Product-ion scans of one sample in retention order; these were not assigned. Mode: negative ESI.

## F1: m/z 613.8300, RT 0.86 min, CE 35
m/e,Abund
357.207,999

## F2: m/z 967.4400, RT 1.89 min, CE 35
m/e,Abund
952.165,999

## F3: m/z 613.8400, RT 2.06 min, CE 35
m/e,Abund
552.754,999

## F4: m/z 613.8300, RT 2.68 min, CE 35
m/e,Abund
568.696,999

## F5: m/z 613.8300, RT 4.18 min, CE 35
m/e,Abund
263.612,999

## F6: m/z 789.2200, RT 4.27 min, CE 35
m/e,Abund
438.511,999

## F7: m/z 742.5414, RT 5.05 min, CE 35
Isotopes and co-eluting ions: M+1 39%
m/e,Abund
652.655,999
651.382,45
478.505,26
608.763,23

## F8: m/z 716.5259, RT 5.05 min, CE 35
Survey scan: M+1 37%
m/e,Abund
570.649,999
670.589,309
626.754,304
671.648,292
642.571,260
625.823,217
672.589,192
641.762,183
700.639,167
698.201,165
580.765,137
624.743,105
640.021,95
511.315,90
653.522,86
577.862,85
647.972,84
667.920,76
452.481,68
627.659,65
582.646,60
693.396,60
630.638,58
480.722,57
628.771,57
524.565,52
436.433,49
685.834,44
618.491,42
573.757,40
654.566,40
637.692,34
364.007,31
698.861,28
633.783,26
619.725,22

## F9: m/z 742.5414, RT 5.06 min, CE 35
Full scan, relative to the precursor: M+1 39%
m/e,Abund
653.653,999
725.553,376
652.686,262
720.399,245
697.898,240
699.458,152
697.183,86
712.868,59
597.725,59
493.231,58
634.890,49
654.750,42
478.186,30
669.357,28
716.275,28
707.416,21
597.117,20

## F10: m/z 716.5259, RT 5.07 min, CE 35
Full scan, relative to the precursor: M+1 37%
m/e,Abund
570.654,999
642.661,579
671.120,490
626.663,466
694.580,355
619.333,351
664.188,343
671.961,331
699.541,279
654.887,279
603.257,198
571.332,188
672.767,160
647.580,153
552.615,128
673.886,126
698.608,121
628.912,77
601.612,72
681.122,57
674.643,54
706.928,44
628.073,37
655.653,35

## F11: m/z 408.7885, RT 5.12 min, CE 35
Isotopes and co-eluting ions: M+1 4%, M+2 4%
m/e,Abund
364.870,999
334.805,70

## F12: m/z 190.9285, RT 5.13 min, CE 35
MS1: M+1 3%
m/e,Abund
146.883,999

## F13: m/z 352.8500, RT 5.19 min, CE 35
m/e,Abund
262.886,999
308.867,134
334.939,127
190.953,58
264.895,54
218.938,36

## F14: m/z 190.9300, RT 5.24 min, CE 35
m/e,Abund
146.908,999

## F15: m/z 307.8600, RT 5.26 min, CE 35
m/e,Abund
263.909,999
245.830,52
261.915,40
208.925,29
219.956,25
260.923,21

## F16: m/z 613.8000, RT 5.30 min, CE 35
m/e,Abund
590.482,999
568.156,671
549.564,601
525.699,375
553.386,276
596.310,178
523.625,158
560.861,142
454.024,111
521.848,105
545.269,93
605.119,69
595.544,67
466.706,61
509.556,57
594.906,53

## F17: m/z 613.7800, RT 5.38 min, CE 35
m/e,Abund
590.156,999
595.277,835
568.094,769
542.805,503
541.034,447
566.652,306
525.819,301
569.914,265
523.819,257
441.478,216
588.039,208
568.773,172
439.356,145
590.903,117
577.589,98
545.865,80

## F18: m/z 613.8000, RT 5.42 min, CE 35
m/e,Abund
604.268,999
568.486,990
576.158,816
590.112,731
523.833,689
594.009,420
448.154,370
596.626,336
511.158,317
550.633,305
468.902,263
569.969,236
273.227,231
598.006,221
525.191,206
595.721,191
520.261,141
234.113,71

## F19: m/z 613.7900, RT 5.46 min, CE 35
m/e,Abund
556.983,999
525.538,479
568.102,452
526.302,372
590.460,295
595.767,233
523.208,207
570.115,186
252.315,139
537.920,94
596.541,68
542.063,55
468.041,33

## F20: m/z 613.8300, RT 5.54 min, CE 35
m/e,Abund
604.961,999
570.073,822
569.030,694
525.861,559
591.374,419
540.613,349
523.986,231
475.172,228
527.131,209
479.108,192
577.373,128
567.970,121
467.890,94
541.616,79

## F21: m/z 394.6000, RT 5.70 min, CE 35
m/e,Abund
349.008,999
332.114,495
364.012,305
351.047,270
259.038,257
203.053,245
343.024,228
376.171,227
276.961,211
349.967,180
306.800,180

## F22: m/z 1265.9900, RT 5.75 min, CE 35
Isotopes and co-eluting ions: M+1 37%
m/e,Abund
1106.104,999

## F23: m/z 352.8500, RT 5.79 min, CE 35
m/e,Abund
262.892,999
335.084,103
191.098,84
309.133,82
264.929,63
317.158,58
306.915,57
306.062,27

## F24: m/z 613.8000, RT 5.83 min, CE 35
m/e,Abund
567.698,999
582.046,650
570.187,511
590.877,393
564.226,329
593.182,303
595.058,229
596.489,205
386.023,179
352.235,164
539.119,140
467.005,116

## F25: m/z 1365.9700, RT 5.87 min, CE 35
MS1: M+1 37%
m/e,Abund
1348.094,999

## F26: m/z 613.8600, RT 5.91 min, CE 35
m/e,Abund
524.113,999

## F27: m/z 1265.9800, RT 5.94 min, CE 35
m/e,Abund
1105.970,999
1006.080,845
773.420,833

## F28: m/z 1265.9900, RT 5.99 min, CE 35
m/e,Abund
1106.228,999
939.124,670
1193.407,657
1005.929,493

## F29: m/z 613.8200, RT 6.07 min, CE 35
m/e,Abund
604.419,999
523.855,770
590.386,723
526.027,715
590.991,305
567.429,298
547.931,284
578.190,223
569.831,218
354.085,195
595.793,180
568.079,172
371.386,170
524.998,165
541.054,135
556.063,110
517.692,89
551.111,89
585.919,66

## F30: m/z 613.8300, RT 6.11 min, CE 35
m/e,Abund
567.926,999
604.274,685
577.299,510
481.855,482
591.244,469
525.726,454
575.128,399
542.856,365
594.551,355
568.992,270
540.382,215
569.767,199
355.932,191
547.947,158
567.126,137
464.355,129
437.723,103
581.209,47

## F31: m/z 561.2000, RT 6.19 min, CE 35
m/e,Abund
551.674,999
490.173,500
488.982,384
492.998,299
494.695,251
472.989,226
486.842,225
542.875,225
516.678,206
539.419,144
456.087,132
415.460,129
493.959,112
517.679,93
460.974,87
427.301,85
537.920,80

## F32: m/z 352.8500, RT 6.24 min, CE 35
m/e,Abund
262.887,999
264.890,122
309.124,110
323.002,74
335.151,63
281.144,50
306.763,44
218.799,39
330.960,31
324.227,27

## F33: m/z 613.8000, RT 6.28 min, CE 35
m/e,Abund
540.202,999
568.398,790
595.653,763
567.468,582
590.328,560
557.876,447
305.151,407
525.965,302
585.138,234
271.278,193
541.106,182
232.010,121

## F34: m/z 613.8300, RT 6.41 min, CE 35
m/e,Abund
512.132,999
524.111,778
525.737,721
522.982,542
605.140,538
590.547,537
560.385,498
540.159,482
578.093,455
567.930,453
520.770,342
468.160,274
524.819,256
539.523,229
507.764,219
526.767,200
569.946,199

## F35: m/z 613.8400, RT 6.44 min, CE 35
m/e,Abund
595.545,999
370.331,846
503.294,679
568.067,447
526.038,426
569.772,329
548.790,278
596.302,237
566.984,230
604.525,204
352.201,180
523.998,162
462.684,140
506.773,125
591.026,121
569.023,116

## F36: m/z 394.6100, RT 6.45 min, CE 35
m/e,Abund
348.932,999
281.059,798
305.006,742
349.878,611
307.092,566
247.181,341
304.109,320
327.112,309
363.205,285
351.152,274
375.936,270
274.188,135

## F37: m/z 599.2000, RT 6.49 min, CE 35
m/e,Abund
581.148,999
552.903,992
511.011,395
575.196,392
545.093,345
555.737,260
589.920,251
537.344,235
509.859,215
581.885,170
554.893,159
590.883,153
308.134,147
539.081,144
553.722,136
511.934,133
525.981,128
566.444,126
483.210,102
455.710,100
499.793,100
410.165,87
503.113,76
526.929,76
479.317,76
501.542,75
328.184,74
571.266,71
535.951,63

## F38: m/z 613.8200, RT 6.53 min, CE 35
m/e,Abund
595.349,999
604.733,779
590.255,721
524.156,670
370.375,670
595.998,640
353.972,639
569.778,503
568.100,378
540.095,368
379.334,329
540.915,239
566.754,200
568.994,173
508.203,123

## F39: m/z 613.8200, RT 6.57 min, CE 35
m/e,Abund
596.269,999
590.480,935
595.334,709
568.987,679
377.314,277
568.203,272
578.759,202
546.161,95

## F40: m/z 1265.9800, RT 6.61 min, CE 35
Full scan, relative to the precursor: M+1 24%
m/e,Abund
1106.250,999
905.760,70

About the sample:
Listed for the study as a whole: food metagenome, blank sample
Mass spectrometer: LTQ-FT (Thermo Fisher Scientific)
Sample: organism: food metagenome; food: Cheeses (processed)
Dataset: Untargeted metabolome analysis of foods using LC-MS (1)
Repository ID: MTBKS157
